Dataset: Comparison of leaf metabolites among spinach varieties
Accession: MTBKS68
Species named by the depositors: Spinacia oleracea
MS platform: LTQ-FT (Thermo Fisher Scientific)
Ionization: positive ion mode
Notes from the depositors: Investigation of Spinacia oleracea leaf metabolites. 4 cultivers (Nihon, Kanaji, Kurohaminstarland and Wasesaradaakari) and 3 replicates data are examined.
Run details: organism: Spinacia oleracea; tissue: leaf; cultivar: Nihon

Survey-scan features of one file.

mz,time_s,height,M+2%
954.662,2592,2.0e4,-
954.523,2592,2.0e4,-
1022.546,2592,7.9e3,-
376.023,2592,7.7e3,-
609.264,2594,3.1e4,-
853.476,2594,2.3e4,-
249.206,2594,1.7e4,-
1103.704,2594,1.6e4,-
778.546,2594,1.3e4,-
616.493,2594,1.3e4,-
1008.647,2594,9.3e3,-
939.546,2594,5.7e3,-
787.622,2596,3.7e4,-
954.640,2596,3.7e4,-
937.541,2596,3.0e4,-
381.035,2596,2.8e4,-
1098.888,2596,1.8e4,-
1286.171,2596,1.6e4,-
731.541,2596,1.6e4,-
976.549,2596,1.4e4,-
468.797,2596,1.2e4,-
394.326,2596,1.2e4,-
304.641,2596,1.1e4,-
619.436,2598,3.7e4,-
376.031,2598,2.6e4,-
948.574,2598,1.9e4,-
393.302,2598,1.8e4,-
393.295,2598,1.3e4,-
551.352,2598,8.5e3,-
786.516,2598,7.9e3,-
610.212,2598,6.4e3,-
885.554,2600,4.2e4,-
956.564,2600,3.9e4,-
655.513,2600,2.5e4,-
775.553,2600,2.5e4,-
378.028,2600,1.9e4,-
1261.695,2600,1.0e4,-
391.285,2600,8.7e3,-
776.570,2600,7.9e3,-
613.444,2600,6.6e3,-
643.588,2602,4.5e4,-
666.604,2602,2.9e4,-
768.554,2602,2.9e4,-
142.097,2602,2.2e4,-
969.635,2602,1.9e4,-
937.634,2602,1.4e4,-
489.275,2602,1.3e4,-
387.770,2602,1.0e4,-
756.584,2602,9.6e3,-
189.018,2602,9.4e3,-
956.541,2602,8.8e3,-
758.561,2604,3.5e4,-
786.634,2604,2.7e4,44
613.502,2604,2.4e4,-
477.310,2604,1.7e4,-
776.506,2604,1.6e4,-
1495.751,2604,1.4e4,-
699.596,2604,1.3e4,-
552.428,2604,1.2e4,-
1099.642,2604,9.8e3,-
757.526,2606,3.0e4,-
957.567,2606,2.9e4,-
730.538,2606,2.8e4,-
306.742,2606,2.5e4,-
595.472,2606,2.3e4,-
938.545,2606,1.6e4,-
609.300,2606,1.5e4,-
1007.643,2606,1.1e4,-
306.738,2606,1.1e4,-
786.650,2606,9.3e3,-
937.498,2606,8.9e3,-
327.271,2606,8.8e3,-
306.747,2606,8.7e3,-
954.503,2606,6.0e3,-
376.031,2608,2.7e4,-
393.309,2608,7.5e3,-
378.041,2610,2.8e4,-
886.558,2610,2.5e4,-
382.029,2610,1.8e4,-
601.425,2610,1.2e4,-
775.474,2610,1.2e4,-
378.045,2610,9.0e3,-
613.443,2610,8.8e3,-
754.539,2610,8.5e3,-
777.543,2612,4.4e4,-
776.525,2612,1.9e4,-
940.599,2612,1.8e4,-
621.271,2612,9.4e3,-
142.097,2614,1.9e4,-
775.567,2614,1.4e4,-
496.329,2614,1.1e4,-
619.436,2616,4.5e4,-
1287.173,2616,2.0e4,-
788.573,2616,1.5e4,-
393.804,2616,1.5e4,-
393.291,2616,1.4e4,-
761.589,2618,4.3e4,-
938.618,2618,1.0e4,-
335.258,2620,2.4e4,-
306.744,2620,2.2e4,-
